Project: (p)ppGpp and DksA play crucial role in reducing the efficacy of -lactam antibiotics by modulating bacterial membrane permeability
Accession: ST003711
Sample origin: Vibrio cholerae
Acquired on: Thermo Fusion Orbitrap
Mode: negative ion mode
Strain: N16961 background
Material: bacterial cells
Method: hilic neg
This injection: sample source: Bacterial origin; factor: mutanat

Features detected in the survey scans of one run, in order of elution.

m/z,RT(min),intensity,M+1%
464.768,6.64,7.5e3,-
578.719,6.64,5.9e3,-
215.010,6.64,5.4e3,-
112.999,6.64,4.8e3,-
341.109,6.67,1.9e4,-
549.168,6.67,1.4e4,-
391.021,6.67,1.0e4,-
478.745,6.67,8.6e3,-
160.911,6.67,6.0e3,-
404.747,6.67,5.3e3,-
470.841,6.67,5.0e3,-
342.747,6.67,4.8e3,-
539.139,6.70,3.3e4,-
601.139,6.70,1.3e4,-
661.161,6.70,1.1e4,-
541.135,6.70,8.2e3,-
171.874,6.70,6.7e3,-
382.886,6.70,5.4e3,-
406.949,6.70,4.6e3,-
143.915,6.73,1.3e4,-
92.025,6.73,5.8e3,-
169.087,6.73,5.6e3,-
112.023,6.73,5.1e3,-
267.197,6.73,5.0e3,-
148.061,6.73,4.9e3,-
568.819,6.73,4.8e3,-
158.127,6.73,4.6e3,-
167.877,6.76,1.9e4,-
169.877,6.76,1.5e4,-
246.814,6.76,1.1e4,-
248.811,6.76,9.5e3,-
548.817,6.76,8.7e3,-
248.973,6.76,7.8e3,-
586.790,6.76,6.7e3,-
246.872,6.76,5.4e3,-
213.186,6.76,5.2e3,-
442.826,6.76,5.0e3,-
502.790,6.79,1.1e4,-
486.816,6.79,1.1e4,-
354.859,6.79,8.1e3,-
330.815,6.79,7.7e3,-
368.893,6.79,7.4e3,-
372.864,6.79,5.5e3,-
322.744,6.79,5.1e3,-
660.723,6.79,5.0e3,-
106.041,6.82,1.2e4,-
171.066,6.82,8.5e3,-
262.846,6.82,7.7e3,-
87.045,6.82,6.6e3,-
608.837,6.82,6.3e3,-
212.874,6.82,6.2e3,-
387.275,6.82,5.5e3,-
119.025,6.82,5.4e3,-
318.864,6.82,5.3e3,-
235.076,6.85,3.4e4,-
231.135,6.85,3.2e4,-
158.970,6.85,2.8e4,-
178.840,6.85,1.2e4,-
510.860,6.85,8.8e3,-
99.009,6.85,8.7e3,-
185.155,6.85,8.2e3,-
420.251,6.85,6.5e3,-
136.923,6.85,6.0e3,-
164.021,6.85,5.4e3,-
223.020,6.85,5.3e3,-
346.928,6.85,4.9e3,-
240.798,6.85,4.7e3,-
174.992,6.88,1.6e4,-
143.991,6.88,7.9e3,-
256.882,6.88,7.9e3,-
488.813,6.88,7.3e3,-
127.015,6.88,6.7e3,-
124.040,6.88,6.7e3,-
526.769,6.88,6.0e3,-
408.828,6.88,5.7e3,-
93.009,6.88,5.6e3,-
232.837,6.88,5.2e3,-
220.887,6.88,5.2e3,-
384.784,6.88,4.7e3,-
215.033,6.88,4.7e3,-
227.044,6.91,1.8e4,-
473.218,6.91,7.1e3,-
158.912,6.91,6.8e3,-
270.216,6.91,6.2e3,-
125.035,6.91,6.1e3,-
560.748,6.91,5.3e3,-
434.865,6.91,5.0e3,-
490.774,6.91,4.7e3,-
725.236,6.94,3.4e4,43
118.969,6.94,2.5e4,-
254.885,6.94,1.8e4,-
159.965,6.94,1.2e4,-
270.916,6.94,8.6e3,-
336.888,6.94,5.8e3,-
506.806,6.94,5.8e3,-
360.932,6.94,5.7e3,-
213.150,6.94,5.3e3,-
123.056,6.94,4.7e3,-
278.929,6.97,2.4e4,-
99.006,6.97,2.4e4,-
172.958,6.97,1.0e4,-
328.817,6.97,9.5e3,-
180.840,6.97,9.3e3,-
346.789,6.97,9.3e3,-
360.823,6.97,7.5e3,-
230.840,6.97,7.1e3,-
466.870,6.97,7.0e3,-
264.843,6.97,6.4e3,-
432.873,6.97,5.7e3,-
550.814,6.97,5.3e3,-
265.148,6.97,5.0e3,-
156.001,6.97,4.8e3,-
320.747,6.97,4.6e3,-
272.856,7.00,1.8e4,-
134.926,7.00,1.7e4,-
326.825,7.00,1.5e4,-
178.843,7.00,1.3e4,-
370.815,7.00,1.2e4,-
228.848,7.00,1.1e4,-
94.980,7.00,9.5e3,-
272.838,7.00,7.2e3,-
372.813,7.00,6.5e3,-
362.820,7.00,5.8e3,-
270.859,7.02,3.7e4,-
236.861,7.02,2.9e4,-
160.949,7.02,2.5e4,-
334.838,7.02,2.4e4,-
370.833,7.02,1.9e4,-
116.959,7.02,1.5e4,-
254.891,7.02,1.3e4,-
424.802,7.02,1.3e4,-
336.837,7.02,1.0e4,-
468.810,7.02,9.7e3,-
506.748,7.02,8.5e3,-
468.792,7.02,8.5e3,-
522.779,7.02,8.3e3,-
592.793,7.02,8.0e3,-
434.813,7.02,7.8e3,-
328.823,7.02,7.7e3,-
408.771,7.02,7.6e3,-
238.877,7.02,7.3e3,-
90.936,7.02,6.8e3,-
350.870,7.05,4.7e4,-
394.859,7.05,4.3e4,-
296.882,7.05,3.7e4,-
432.815,7.05,2.1e4,-
827.268,7.05,2.0e4,-
628.769,7.05,1.3e4,-
530.792,7.05,1.3e4,-
352.868,7.05,1.2e4,-
450.845,7.05,1.2e4,-
298.881,7.05,8.5e3,-
160.968,7.05,5.2e3,-
354.820,7.05,5.2e3,-
157.014,7.08,5.3e4,-
156.966,7.08,3.5e4,-
157.515,7.08,3.3e4,-
156.469,7.08,3.1e4,-
286.890,7.08,2.9e4,-
118.931,7.08,1.9e4,-
546.824,7.08,1.7e4,-
224.166,7.08,1.6e4,-
282.886,7.08,1.2e4,-
396.857,7.08,1.1e4,-
134.944,7.08,9.3e3,-
336.854,7.08,9.3e3,-
434.831,7.08,9.1e3,-
624.811,7.08,8.9e3,-
144.954,7.08,8.4e3,-
576.798,7.08,7.2e3,-
760.743,7.08,6.5e3,-
314.980,7.08,4.7e3,-
784.789,7.11,5.6e4,-
134.943,7.11,5.6e4,-
648.856,7.11,5.4e4,-
452.902,7.11,5.4e4,-
604.866,7.11,5.2e4,-
672.796,7.11,5.1e4,-
280.888,7.11,5.0e4,-
550.878,7.11,5.0e4,-
476.842,7.11,4.9e4,-
114.980,7.11,4.6e4,-
328.901,7.11,4.6e4,-
438.904,7.11,4.3e4,-
384.867,7.11,3.8e4,-
324.914,7.11,3.5e4,-
396.894,7.11,3.4e4,-
448.847,7.11,3.0e4,-
242.950,7.11,3.0e4,-
139.975,7.11,2.9e4,-
492.837,7.11,2.8e4,-
330.898,7.11,2.8e4,-
590.814,7.11,2.7e4,-
576.817,7.11,2.7e4,-
688.791,7.11,2.6e4,-
606.864,7.11,2.6e4,-
298.917,7.11,2.5e4,-
356.941,7.11,2.1e4,-
564.790,7.11,2.0e4,-
380.863,7.11,2.0e4,-
386.865,7.11,2.0e4,-
664.765,7.11,1.8e4,-
484.842,7.11,1.6e4,-
288.888,7.11,1.6e4,-
526.834,7.11,1.6e4,-
690.789,7.11,1.5e4,-
772.771,7.11,1.4e4,-
634.840,7.11,1.3e4,-
742.778,7.11,1.3e4,-
143.970,7.11,1.3e4,-
212.957,7.11,1.2e4,-
726.746,7.11,9.5e3,-
646.796,7.11,8.4e3,-
264.961,7.11,8.2e3,-
550.774,7.11,8.0e3,-
630.785,7.11,7.1e3,-
352.213,7.11,6.8e3,-
580.821,7.11,6.5e3,-
181.072,7.11,6.3e3,-
191.108,7.11,5.9e3,-
100.964,7.11,5.4e3,-
157.016,7.14,4.8e4,-
156.968,7.14,4.7e4,-
134.047,7.17,5.5e4,-
240.992,7.17,3.7e4,-
280.945,7.17,3.6e4,-
236.919,7.17,2.7e4,-
532.925,7.17,2.3e4,-
178.973,7.20,3.8e4,-
204.971,7.20,1.4e4,-
84.991,7.23,3.2e4,-
404.998,7.23,3.1e4,-
238.968,7.23,2.5e4,-
320.971,7.26,3.6e4,-
598.955,7.26,3.0e4,-
402.975,7.26,2.8e4,-
222.979,7.26,2.3e4,-
143.991,7.26,2.3e4,-
260.976,7.26,2.0e4,-
484.977,7.26,2.0e4,-
512.972,7.26,1.9e4,-
248.987,7.26,1.8e4,-
126.984,7.26,1.7e4,-
359.998,7.26,1.6e4,-
282.958,7.29,3.7e4,-
140.917,7.29,3.0e4,-
682.974,7.29,3.0e4,-
512.987,7.29,2.8e4,-
430.969,7.29,2.2e4,-
640.964,7.29,2.1e4,-
673.951,7.29,2.0e4,-
141.100,7.29,1.7e4,-
126.987,7.29,1.3e4,-
104.954,7.29,1.1e4,-
282.976,7.32,5.5e4,-
661.970,7.32,4.9e4,46
784.974,7.32,4.9e4,-
802.954,7.32,4.7e4,-
579.966,7.32,4.2e4,-
166.994,7.32,4.2e4,-
647.972,7.32,3.9e4,41
102.957,7.32,3.5e4,-
140.994,7.32,3.5e4,-
884.957,7.32,3.3e4,-
304.956,7.32,3.0e4,-
144.024,7.32,2.6e4,-
266.963,7.32,2.3e4,-
748.945,7.32,2.2e4,-
171.027,7.32,2.2e4,-
141.044,7.32,2.2e4,-
950.929,7.32,2.1e4,-
666.943,7.32,2.0e4,-
546.963,7.32,1.9e4,-
603.973,7.32,1.4e4,-
620.968,7.35,5.1e4,-
303.610,7.35,5.0e4,-
803.963,7.35,4.9e4,-
389.061,7.35,4.5e4,-
545.973,7.35,4.1e4,-
385.008,7.35,4.0e4,-
691.492,7.35,3.9e4,-
994.955,7.35,3.6e4,-
628.478,7.35,3.4e4,-
885.965,7.35,3.3e4,-
222.137,7.35,3.3e4,-
550.950,7.35,3.1e4,-
348.966,7.35,3.1e4,-
942.998,7.35,3.1e4,-
223.908,7.35,3.1e4,-
878.960,7.35,2.7e4,-
685.977,7.35,2.5e4,-
364.961,7.35,2.4e4,-
600.971,7.35,2.4e4,-
140.964,7.35,2.2e4,-
223.060,7.35,2.2e4,-
223.051,7.35,2.2e4,-
681.963,7.35,2.2e4,-
140.991,7.35,2.1e4,-
141.069,7.35,2.0e4,-
695.964,7.35,2.0e4,-
316.984,7.35,2.0e4,-
304.963,7.35,1.7e4,-
113.993,7.35,1.5e4,-
100.010,7.35,1.3e4,-
825.976,7.37,5.6e4,-
635.992,7.37,4.7e4,-
198.976,7.37,4.6e4,-
632.952,7.37,3.8e4,-
688.974,7.37,3.8e4,-
727.522,7.37,3.6e4,-
141.114,7.37,3.4e4,-
966.961,7.37,3.1e4,-
912.952,7.37,3.1e4,-
978.002,7.37,3.0e4,-
837.957,7.37,2.9e4,-
919.960,7.37,2.8e4,-
303.615,7.37,2.6e4,-
960.964,7.37,2.5e4,-
628.966,7.37,2.5e4,-
140.009,7.37,2.4e4,-
305.086,7.37,2.3e4,-
770.978,7.37,2.3e4,-
815.944,7.37,2.2e4,-
306.442,7.37,2.2e4,-
141.120,7.37,2.2e4,-
141.057,7.37,2.2e4,-
896.500,7.37,2.1e4,-
755.954,7.37,2.1e4,-
412.992,7.37,2.0e4,-
222.989,7.37,1.6e4,-
654.961,7.37,1.5e4,-
468.905,7.37,1.3e4,-
895.999,7.40,5.4e4,-
891.527,7.40,5.2e4,-
687.007,7.40,5.1e4,-
577.010,7.40,4.5e4,-
796.957,7.40,4.2e4,-
673.028,7.40,3.9e4,-
721.960,7.40,3.5e4,-
915.490,7.40,3.2e4,-
528.985,7.40,3.2e4,-
830.950,7.40,3.1e4,-
140.947,7.40,2.9e4,-
606.971,7.40,2.9e4,-
686.519,7.40,2.8e4,-
225.111,7.40,2.5e4,-
989.983,7.40,2.3e4,-
140.962,7.40,2.3e4,-
683.983,7.40,2.3e4,-
587.476,7.40,2.2e4,-
140.985,7.40,2.0e4,-
141.053,7.40,1.5e4,-
903.509,7.44,5.5e4,-
768.523,7.44,5.1e4,-
720.011,7.44,4.8e4,-
866.979,7.44,4.6e4,-
955.990,7.44,4.5e4,-
948.981,7.44,3.8e4,-
897.530,7.44,3.8e4,-
932.530,7.44,3.4e4,-
679.010,7.44,3.1e4,-
831.036,7.44,2.8e4,53
676.993,7.44,2.5e4,-
872.037,7.44,2.5e4,70
790.033,7.44,2.5e4,-
691.209,7.44,2.4e4,-
609.489,7.44,2.0e4,103
845.466,7.44,1.9e4,-
908.481,7.44,1.9e4,-
658.976,7.44,1.8e4,-
577.566,7.44,1.7e4,-
142.996,7.46,5.2e4,-
716.997,7.46,4.9e4,-
895.019,7.46,4.5e4,-
567.986,7.46,4.4e4,-
913.039,7.46,4.2e4,-
582.981,7.46,4.0e4,-
446.982,7.46,3.9e4,-
561.981,7.46,3.8e4,-
141.087,7.46,3.8e4,-
265.017,7.46,3.7e4,-
729.975,7.46,3.2e4,-
676.964,7.46,3.2e4,-
82.003,7.46,2.9e4,-
553.012,7.46,2.9e4,-
717.966,7.46,2.7e4,-
504.971,7.46,2.6e4,-
446.964,7.46,2.5e4,-
606.999,7.46,2.5e4,-
140.914,7.46,2.5e4,-
942.942,7.46,2.3e4,-
732.995,7.46,2.0e4,-
852.951,7.46,1.5e4,-
712.963,7.49,3.0e4,-
794.967,7.49,2.1e4,-
606.942,7.52,2.8e4,-
314.969,7.52,2.7e4,-
548.957,7.52,2.6e4,-
232.966,7.52,2.5e4,-
386.943,7.52,2.3e4,-
